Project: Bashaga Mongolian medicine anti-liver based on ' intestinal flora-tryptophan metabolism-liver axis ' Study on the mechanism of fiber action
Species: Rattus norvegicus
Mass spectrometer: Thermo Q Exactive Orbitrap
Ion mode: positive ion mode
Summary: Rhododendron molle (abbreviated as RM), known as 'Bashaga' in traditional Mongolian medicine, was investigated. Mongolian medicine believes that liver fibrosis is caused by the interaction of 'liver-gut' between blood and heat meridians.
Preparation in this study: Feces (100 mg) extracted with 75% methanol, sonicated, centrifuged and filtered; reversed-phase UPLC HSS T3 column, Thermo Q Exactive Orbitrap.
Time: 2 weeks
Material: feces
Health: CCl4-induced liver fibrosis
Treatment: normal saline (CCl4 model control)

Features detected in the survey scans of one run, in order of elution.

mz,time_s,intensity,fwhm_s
258.1452,90,5.0e5,19
172.0720,90,5.0e5,6
241.1297,90,5.0e5,8
274.1036,90,4.9e5,8
232.9744,90,4.2e5,17
189.0873,90,4.2e5,19
379.0324,90,4.1e5,11
374.1559,90,3.9e5,10
291.1190,90,3.8e5,15
219.1704,90,3.7e5,21
228.0982,90,3.7e5,25
487.1660,90,3.7e5,11
366.1398,90,3.6e5,8
322.0223,90,3.6e5,21
292.1401,90,3.4e5,13
383.0273,90,3.3e5,15
156.0658,90,3.2e5,15
432.1715,90,3.2e5,19
172.0971,90,3.1e5,17
111.0558,90,3.1e5,27
232.0932,90,3.0e5,15
278.1238,90,2.8e5,21
413.0378,90,2.7e5,17
299.1354,90,2.7e5,13
182.0563,90,2.7e5,11
191.1028,90,2.7e5,23
136.0218,90,2.5e5,58
216.0870,90,2.5e5,13
243.1343,90,2.5e5,17
217.0822,90,2.3e5,15
303.1190,92,2.1e6,8
219.0978,92,1.9e6,11
190.1076,92,1.9e6,13
114.0667,92,1.9e6,11
246.1087,92,1.9e6,11
231.1705,92,1.7e6,9
301.1508,92,1.7e6,13
171.0766,92,1.3e6,11
131.1182,92,1.2e6,13
451.1098,92,9.4e5,8
239.0811,92,9.4e5,8
227.1141,92,8.2e5,13
201.0872,92,8.1e5,13
101.0603,92,7.7e5,15
249.1083,92,7.5e5,9
337.1069,92,7.1e5,11
187.1080,92,7.1e5,21
232.1183,92,6.7e5,11
143.0818,92,6.6e5,13
216.0981,92,6.5e5,13
230.1138,92,6.3e5,19
310.1496,92,6.2e5,11
391.1838,92,5.9e5,11
142.0865,92,5.7e5,15
170.0814,92,5.5e5,13
280.1395,92,5.2e5,13
185.0922,92,4.8e5,13
290.1347,92,4.6e5,11
199.1808,92,4.5e5,13
330.1397,92,4.4e5,13
202.1077,92,4.3e5,15
289.1397,92,4.2e5,6
231.0978,92,4.1e5,19
137.6102,92,4.1e5,11
135.0919,92,4.0e5,9
126.0665,92,4.0e5,9
217.1186,92,4.0e5,11
359.1563,92,4.0e5,23
205.1186,92,4.0e5,27
186.0876,92,3.9e5,6
200.0921,92,3.4e5,8
441.0535,92,3.3e5,11
153.0661,92,3.2e5,6
306.1550,92,3.0e5,11
112.0762,92,2.8e5,9
113.0238,92,2.6e5,72
384.1503,92,2.5e5,15
275.1237,92,2.4e5,6
271.0463,92,2.3e5,15
116.1075,92,2.2e5,9
559.0956,94,1.1e6,13
365.2397,94,6.0e5,11
159.1131,94,3.2e5,11
260.1245,94,2.3e5,11
125.0713,94,2.2e5,15
252.1709,94,1.9e5,9
184.0720,96,1.8e6,30
272.0656,96,3.4e5,11
226.1916,96,3.0e5,11
154.0977,96,2.8e5,11
141.9528,96,2.2e5,17
125.0601,96,1.8e5,56
361.1720,96,1.7e5,11
172.9774,98,1.4e6,26
173.9851,98,1.3e6,15
127.9797,98,8.8e5,11
104.9639,98,6.4e5,11
145.9901,98,4.3e5,13
144.9825,98,3.4e5,24
150.9691,98,2.9e5,15
144.9977,98,2.7e5,15
162.9928,98,2.6e5,13
353.2076,98,2.1e5,11
114.9719,98,2.0e5,32
168.9827,98,1.6e5,9
159.0134,100,2.4e5,11
115.9645,100,1.8e5,21
190.9878,100,1.7e5,15
168.0137,100,1.6e5,15
200.2376,105,8.7e5,45
149.9612,105,4.2e5,22
130.9821,105,2.1e5,24
217.0685,107,2.3e5,26
143.9971,107,2.0e5,45
305.0846,107,1.9e5,15
116.9665,109,2.1e5,9
229.1437,109,1.7e5,30
157.9741,111,1.9e6,49
142.9593,111,1.5e6,54
140.9619,111,1.2e6,34
287.8890,111,9.5e5,19
184.9859,111,9.4e5,54
163.9652,111,9.4e5,47
146.9616,111,7.6e5,60
145.9547,111,7.5e5,54
158.9723,111,5.6e5,30
140.9960,111,5.4e5,54
100.9323,111,5.3e5,49
229.9749,111,5.2e5,19
259.8946,111,4.9e5,26
177.9800,111,4.0e5,32
150.0270,111,2.8e5,72
108.9588,111,2.5e5,34
142.9914,111,2.3e5,47
187.9644,111,2.2e5,41
167.4629,111,1.9e5,15
277.8603,111,1.6e5,21
304.8920,111,1.6e5,19
121.0289,111,1.6e5,34
121.9666,111,1.5e5,23
183.9695,111,1.4e5,22
117.9461,111,1.4e5,23
136.9534,113,1.0e6,28
223.9886,113,8.0e5,53
176.9596,113,7.7e5,49
182.9622,113,7.7e5,52
246.8625,113,5.5e5,23
116.9724,113,4.6e5,66
305.8996,113,4.3e5,32
241.8841,113,4.3e5,23
114.9567,113,3.6e5,47
133.9271,113,2.8e5,47
178.9600,113,2.3e5,45
115.9798,113,2.1e5,41
221.9626,113,1.9e5,21
178.9752,113,1.8e5,23
262.8779,113,1.7e5,21
176.9849,113,1.6e5,8
153.9982,113,1.4e5,19
118.9431,115,2.3e6,28
264.8731,115,1.6e6,19
148.9773,115,1.6e6,38
276.8969,115,1.1e6,26
131.9301,115,9.6e5,49
107.9510,115,8.3e5,43
149.9406,115,7.7e5,51
206.1028,115,6.2e5,25
282.8836,115,5.9e5,21
162.9691,115,5.0e5,28
125.9614,115,4.9e5,28
176.9722,115,4.8e5,45
119.9513,115,3.3e5,47
253.8808,115,3.2e5,21
236.8782,115,3.2e5,17
116.9666,115,2.8e5,23
160.9645,115,2.4e5,36
281.8758,115,2.2e5,19
117.9801,115,2.2e5,45
248.9011,115,2.1e5,23
201.9723,115,2.0e5,28
242.8920,115,1.9e5,41
102.9708,115,1.8e5,36
164.9483,115,1.8e5,19
193.9304,115,1.8e5,19
275.8892,115,1.6e5,21
363.7901,115,1.6e5,17
156.9752,115,1.5e5,45
219.8760,115,1.5e5,19
146.9378,115,1.5e5,15
258.8864,115,1.5e5,23
219.0978,118,6.4e5,11
172.1083,118,2.9e5,19
172.0607,118,2.8e5,25
140.0822,118,2.1e5,9
153.9562,118,1.9e5,25
163.9404,118,1.9e5,21
106.0504,118,1.8e5,13
185.9488,118,1.7e5,21
247.9855,118,1.7e5,15
174.0764,120,2.2e6,23
